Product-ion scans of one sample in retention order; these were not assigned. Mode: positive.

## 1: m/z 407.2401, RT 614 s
strong (>30%): 281.172
medium (5-30%): 163.073 361.272 407.241
weak (<5%): 79.106 81.070 83.086 95.086 127.112 135.117 142.939 169.047 169.802 175.148 178.989 182.934 202.853 235.063 238.110 263.153 269.705 295.151 304.809 326.082 338.236 352.166 361.199 366.232

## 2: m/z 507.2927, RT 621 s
strong (>30%): 427.340 507.293
medium (5-30%): 142.939 163.073 177.089 451.231
weak (<5%): 461.325

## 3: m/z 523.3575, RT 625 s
strong (>30%): 337.160 523.358
medium (5-30%): 441.241 467.262
weak (<5%): 142.939 177.089 305.133 491.332

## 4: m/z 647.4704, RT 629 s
strong (>30%): 177.089 647.472
medium (5-30%): 80.948 91.927 142.939 164.921 195.099 207.099 250.178 255.997 277.184 289.059 294.167 333.001 335.239 337.079 338.163 339.367 345.205 361.076 376.163 376.320 381.299 407.783 465.665 531.078 628.122 631.797

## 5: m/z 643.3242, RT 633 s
strong (>30%): 177.089 207.099
medium (5-30%): 89.060 133.086 163.073
weak (<5%): 90.063 104.926 154.166 164.146 200.184 235.061 239.004 246.755 252.756 283.151 308.032 365.182 439.351 472.324 474.492 485.431 519.508 521.867 525.727 532.961 571.874 637.132 638.836

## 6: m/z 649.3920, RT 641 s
strong (>30%): 649.394
medium (5-30%): 277.068 389.194 593.331
weak (<5%): 59.936 61.939 69.097 120.130 129.052 142.939 143.146 195.147 199.885 208.868 217.834 238.060 248.182 279.157 307.279 341.356 345.339 347.913 380.189 393.176 452.673 555.945 583.847 592.508

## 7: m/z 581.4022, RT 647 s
strong (>30%): 177.089 207.100
medium (5-30%): 163.073 239.126 253.141 283.152 411.288 429.298 473.325 505.351 581.404
weak (<5%): 165.089 399.288 400.272 432.298 441.298 443.314 517.350 549.377

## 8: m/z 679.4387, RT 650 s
strong (>30%): 177.089 207.099
medium (5-30%): 89.060 91.927 119.901 163.011 189.817 194.777 200.947 238.218 250.768 253.141 255.229 262.315 279.845 283.151 337.160 358.954 390.092 430.231 433.153 453.441 506.172 537.439 561.467 571.442 677.341 679.442

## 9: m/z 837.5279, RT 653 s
strong (>30%): 337.160
medium (5-30%): 491.333 523.359
weak (<5%): 142.928 146.161 177.089 193.872 243.284 325.743 327.988 374.205 383.193 456.259 488.934 538.001 551.813 569.195 598.230 606.550 649.601 709.951

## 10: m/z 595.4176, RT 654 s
strong (>30%): 177.089 207.099
medium (5-30%): 84.998 143.118 163.073 186.105 203.865 230.784 249.778 284.840 310.310 348.838 361.814 393.255 398.239 411.501 427.928 463.217 466.060 492.459 501.734 517.703 519.366 531.864 582.425 584.358 593.191 595.420

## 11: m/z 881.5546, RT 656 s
strong (>30%): 177.089 207.099 283.151 337.160
medium (5-30%): 100.124 307.040 401.122 407.980 413.213 440.470 483.780 491.333 491.735 502.133 506.122 554.547 567.385 607.716 617.105 626.203 632.610 711.875 715.341 751.164 779.224 843.198 864.627 881.557

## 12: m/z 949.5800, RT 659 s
strong (>30%): 177.089 207.100 283.152
medium (5-30%): 253.141
weak (<5%): 237.110 301.162

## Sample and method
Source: Methanobacterium
Acquired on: Q-Exactive
Method: Q-Exactive, MS2 high resolution
Treatment: unlabelled
Project: Methanobacter - Natural Product screen
MassIVE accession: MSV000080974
